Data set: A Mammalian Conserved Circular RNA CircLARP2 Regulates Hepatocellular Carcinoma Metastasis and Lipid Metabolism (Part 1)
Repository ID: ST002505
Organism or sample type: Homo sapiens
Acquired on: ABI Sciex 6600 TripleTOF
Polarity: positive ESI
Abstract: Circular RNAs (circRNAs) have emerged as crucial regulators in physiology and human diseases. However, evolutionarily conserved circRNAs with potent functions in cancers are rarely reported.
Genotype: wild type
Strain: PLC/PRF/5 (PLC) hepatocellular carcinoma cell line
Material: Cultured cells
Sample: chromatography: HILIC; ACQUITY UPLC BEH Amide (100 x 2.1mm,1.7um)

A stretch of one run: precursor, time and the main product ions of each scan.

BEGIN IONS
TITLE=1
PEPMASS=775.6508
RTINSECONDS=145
86.091 10
87.102 10
124.997 10
184.070 999
185.074 150
186.074 20
186.097 10
198.091 50
198.104 20
199.091 20
309.220 10
385.274 30
386.270 40
386.317 20
390.269 20
391.274 20
523.379 10
623.512 20
634.504 20
634.518 10
764.525 10
764.564 20
764.607 20
768.528 10
768.563 10
773.144 20
773.191 10
773.249 10
END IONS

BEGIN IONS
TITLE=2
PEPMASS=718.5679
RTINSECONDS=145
184.070 999
577.528 12
718.566 745
END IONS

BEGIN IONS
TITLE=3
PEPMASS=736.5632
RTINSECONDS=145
184.078 425
185.059 23
185.080 56
186.082 56
187.078 23
359.256 11
387.299 11
595.476 23
595.490 11
730.230 11
730.276 11
730.302 23
732.563 999
734.006 11
734.272 11
END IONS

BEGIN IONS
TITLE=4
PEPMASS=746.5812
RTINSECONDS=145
184.072 896
746.577 999
END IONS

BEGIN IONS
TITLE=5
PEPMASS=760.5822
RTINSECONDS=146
184.072 667
760.583 999
END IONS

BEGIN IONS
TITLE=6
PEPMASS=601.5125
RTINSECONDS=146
57.070 70
67.051 70
71.083 70
81.066 70
95.082 139
109.096 70
121.095 70
133.081 70
175.141 70
263.231 70
313.268 139
313.293 70
339.280 70
599.484 70
599.519 139
601.513 999
END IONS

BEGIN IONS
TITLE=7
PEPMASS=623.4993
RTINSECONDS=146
81.075 63
83.085 63
107.082 63
119.087 63
131.083 63
149.091 63
161.142 63
171.112 63
184.065 189
184.078 189
185.067 63
201.150 63
239.238 63
339.260 63
339.296 126
603.500 126
603.527 252
603.565 63
603.589 63
623.505 999
END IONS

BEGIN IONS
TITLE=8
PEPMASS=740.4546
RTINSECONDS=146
86.099 29
89.056 86
117.096 29
133.086 115
162.955 58
177.114 86
184.059 29
184.076 144
221.139 58
265.154 29
265.170 29
295.247 29
309.193 58
313.268 86
313.293 58
330.292 29
353.222 29
361.259 29
441.256 29
454.304 29
535.482 58
557.417 29
557.461 29
599.498 999
681.498 384
723.422 314
738.241 58
740.465 446
END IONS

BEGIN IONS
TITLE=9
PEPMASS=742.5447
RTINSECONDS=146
86.091 34
184.069 673
537.523 34
559.470 34
599.474 34
599.488 69
599.653 34
601.513 999
681.432 34
681.461 34
681.494 34
683.388 103
683.440 103
683.498 137
683.528 69
725.423 69
740.473 69
740.542 69
740.591 69
END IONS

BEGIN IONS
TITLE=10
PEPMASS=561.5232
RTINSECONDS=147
69.033 999
END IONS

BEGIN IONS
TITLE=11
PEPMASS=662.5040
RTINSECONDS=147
184.076 999
662.498 224
END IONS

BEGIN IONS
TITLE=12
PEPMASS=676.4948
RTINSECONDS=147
184.076 999
185.071 37
311.242 37
312.255 37
312.269 37
313.264 75
365.255 37
450.278 37
535.525 37
END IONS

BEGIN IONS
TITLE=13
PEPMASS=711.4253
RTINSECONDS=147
184.065 500
652.474 999
676.438 500
676.525 500
END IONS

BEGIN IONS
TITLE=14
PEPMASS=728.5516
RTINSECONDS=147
86.092 46
107.079 46
146.970 46
146.987 92
184.074 999
265.246 46
337.278 92
339.288 353
364.257 46
364.291 46
365.276 46
365.309 92
390.264 138
450.302 46
523.457 92
523.473 138
523.490 46
545.413 46
545.456 184
545.482 46
587.442 46
587.490 46
587.510 92
587.530 184
669.450 520
END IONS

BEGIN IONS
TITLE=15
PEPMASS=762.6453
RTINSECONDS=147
86.097 18
184.074 999
185.077 251
186.080 108
621.493 17
760.208 12
END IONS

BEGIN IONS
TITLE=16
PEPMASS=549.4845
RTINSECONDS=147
69.077 500
71.082 500
81.066 500
83.081 500
85.101 500
89.059 500
95.088 500
99.075 999
121.111 500
125.126 500
125.135 500
135.118 500
184.076 500
237.213 500
239.225 500
239.251 500
313.264 500
313.291 500
531.351 500
547.766 500
END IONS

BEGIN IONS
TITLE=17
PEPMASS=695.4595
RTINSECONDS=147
146.975 123
184.063 184
184.072 184
185.073 123
186.066 123
186.082 184
549.471 123
549.510 61
569.657 61
571.469 359
603.500 61
603.531 184
603.545 61
603.579 61
695.457 999
END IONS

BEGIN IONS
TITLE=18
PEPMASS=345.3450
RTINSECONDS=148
116.021 500
240.865 999
242.214 500
243.248 500
243.903 500
244.217 999
245.116 999
258.282 999
END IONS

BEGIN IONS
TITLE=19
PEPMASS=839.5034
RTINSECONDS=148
184.067 599
262.047 200
603.475 200
603.517 799
603.548 400
685.469 200
695.501 200
718.502 200
744.466 200
744.505 200
744.532 200
744.551 599
744.597 999
744.647 200
754.484 400
754.534 999
754.607 200
757.517 200
780.492 200
END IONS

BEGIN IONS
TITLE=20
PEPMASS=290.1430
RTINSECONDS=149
91.054 999
109.099 999
242.271 999
END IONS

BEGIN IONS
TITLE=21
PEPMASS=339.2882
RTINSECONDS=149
55.056 500
56.053 500
81.067 500
85.103 500
95.085 500
97.063 500
111.115 999
339.286 500
END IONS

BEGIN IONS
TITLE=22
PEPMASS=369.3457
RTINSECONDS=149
71.084 108
83.043 108
100.078 999
116.033 108
160.046 108
162.034 108
162.046 108
204.032 108
219.067 216
309.301 108
310.266 979
END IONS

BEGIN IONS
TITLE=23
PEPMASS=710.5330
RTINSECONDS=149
184.080 602
185.077 201
188.075 201
547.469 201
586.488 201
667.411 201
710.539 999
END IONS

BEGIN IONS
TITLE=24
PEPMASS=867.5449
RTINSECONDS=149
339.273 165
545.456 165
669.445 165
728.503 496
782.570 999
END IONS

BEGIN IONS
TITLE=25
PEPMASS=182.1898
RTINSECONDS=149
55.053 999
65.038 500
83.083 999
91.052 500
91.058 500
95.043 500
95.056 999
98.974 999
100.109 500
118.061 500
119.043 500
END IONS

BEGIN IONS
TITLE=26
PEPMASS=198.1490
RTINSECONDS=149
41.035 999
69.066 999
86.091 999
91.050 999
END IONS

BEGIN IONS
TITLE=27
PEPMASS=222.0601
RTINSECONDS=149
67.056 250
87.036 250
98.976 999
132.050 250
159.064 500
162.030 250
162.043 500
163.048 250
165.064 250
END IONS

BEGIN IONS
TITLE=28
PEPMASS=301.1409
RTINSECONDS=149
283.276 999
END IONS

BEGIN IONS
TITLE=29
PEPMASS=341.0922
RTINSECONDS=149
228.086 999
END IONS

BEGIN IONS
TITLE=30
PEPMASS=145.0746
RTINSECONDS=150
62.927 250
91.054 749
117.049 250
118.068 999
145.075 500
END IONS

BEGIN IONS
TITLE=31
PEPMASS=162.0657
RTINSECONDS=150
53.037 333
80.049 333
90.033 666
96.040 333
107.048 666
107.058 666
117.040 333
134.065 999
134.075 333
135.050 333
END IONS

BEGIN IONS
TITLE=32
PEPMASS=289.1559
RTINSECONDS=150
57.072 500
69.066 500
116.005 500
116.048 500
116.061 500
121.085 500
121.105 999
128.135 500
186.125 999
228.224 500
261.101 500
END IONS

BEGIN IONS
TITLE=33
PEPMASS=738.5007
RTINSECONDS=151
120.956 54
164.006 162
184.080 108
361.283 54
467.386 54
575.507 108
597.463 215
597.487 162
597.525 54
597.604 54
615.471 54
666.456 54
679.452 108
679.488 54
695.449 108
695.486 108
695.501 54
725.517 108
725.532 54
725.570 108
738.497 999
END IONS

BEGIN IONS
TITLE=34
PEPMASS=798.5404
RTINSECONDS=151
86.089 9
162.953 19
162.969 9
184.076 54
184.086 19
577.494 9
615.429 9
615.457 19
615.478 19
695.434 9
737.161 9
738.543 9
738.592 9
739.452 244
739.547 9
740.522 9
755.484 9
780.527 9
780.551 9
796.060 19
798.540 999
END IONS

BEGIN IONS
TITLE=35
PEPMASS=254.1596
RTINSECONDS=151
44.046 333
57.036 666
70.066 666
88.076 666
106.079 999
118.082 999
END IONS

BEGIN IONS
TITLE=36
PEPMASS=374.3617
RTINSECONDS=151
132.091 104
132.100 104
157.073 104
298.304 104
318.305 104
330.335 104
331.104 104
374.367 999
END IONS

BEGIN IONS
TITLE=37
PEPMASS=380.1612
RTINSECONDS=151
45.031 666
46.066 999
89.057 333
114.036 666
160.037 666
160.049 999
176.055 333
204.014 333
205.011 666
238.033 333
239.034 333
374.350 333
END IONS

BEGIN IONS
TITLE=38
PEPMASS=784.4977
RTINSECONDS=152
86.093 105
89.055 53
89.063 105
133.078 53
133.089 105
162.951 53
177.103 53
177.118 158
184.074 999
201.104 53
221.139 53
265.154 53
309.180 53
309.210 53
353.235 105
441.262 53
547.351 53
600.496 53
601.488 105
712.450 53
712.529 53
724.477 105
724.515 105
725.479 473
725.513 617
767.423 156
767.458 475
767.520 105
END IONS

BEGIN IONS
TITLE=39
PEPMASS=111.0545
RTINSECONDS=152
42.034 15
43.055 15
54.036 77
55.044 91
56.052 62
70.064 31
81.043 524
82.031 15
82.054 999
83.059 215
95.060 15
96.067 15
111.057 62
END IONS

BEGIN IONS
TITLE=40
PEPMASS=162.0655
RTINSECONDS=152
89.018 250
98.058 250
107.058 500
108.043 250
116.031 500
116.042 500
117.047 250
134.063 999
END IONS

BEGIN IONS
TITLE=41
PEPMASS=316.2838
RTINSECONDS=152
58.061 250
60.043 250
81.066 250
109.101 250
116.113 250
130.060 250
196.167 250
256.080 250
256.098 999
256.260 250
299.128 500
END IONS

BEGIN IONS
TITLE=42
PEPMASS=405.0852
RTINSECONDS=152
180.111 999
END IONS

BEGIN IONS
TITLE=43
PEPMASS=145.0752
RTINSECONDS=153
44.053 500
62.930 999
91.055 999
118.068 999
END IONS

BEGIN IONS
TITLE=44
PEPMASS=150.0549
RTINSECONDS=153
61.008 500
67.053 500
70.062 500
77.035 500
94.061 500
104.053 999
120.082 500
135.097 500
END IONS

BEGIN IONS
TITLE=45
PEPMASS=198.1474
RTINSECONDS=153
55.013 500
83.086 999
86.056 500
152.076 500
END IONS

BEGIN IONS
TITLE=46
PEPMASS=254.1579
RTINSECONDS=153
56.047 333
57.037 666
70.064 666
72.081 333
88.077 999
97.103 333
106.085 666
118.087 999
118.094 333
195.178 333
254.157 333
END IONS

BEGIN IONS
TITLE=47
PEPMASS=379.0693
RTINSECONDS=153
59.058 500
62.979 500
89.061 500
91.048 500
133.083 999
160.031 500
164.029 500
176.075 500
204.000 999
238.022 999
263.997 500
287.280 500
379.066 500
END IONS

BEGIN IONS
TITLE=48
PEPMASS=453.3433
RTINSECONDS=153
209.166 176
290.160 176
322.253 351
322.273 176
417.334 176
435.313 702
453.348 999
END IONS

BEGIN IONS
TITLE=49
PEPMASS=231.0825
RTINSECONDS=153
57.069 500
95.082 500
111.042 500
149.073 500
171.064 999
190.094 500
END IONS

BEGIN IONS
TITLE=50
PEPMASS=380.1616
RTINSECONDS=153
46.067 999
89.055 333
114.028 333
116.051 333
160.037 666
176.074 999
205.019 333
END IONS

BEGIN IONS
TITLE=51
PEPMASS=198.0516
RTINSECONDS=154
91.060 999
END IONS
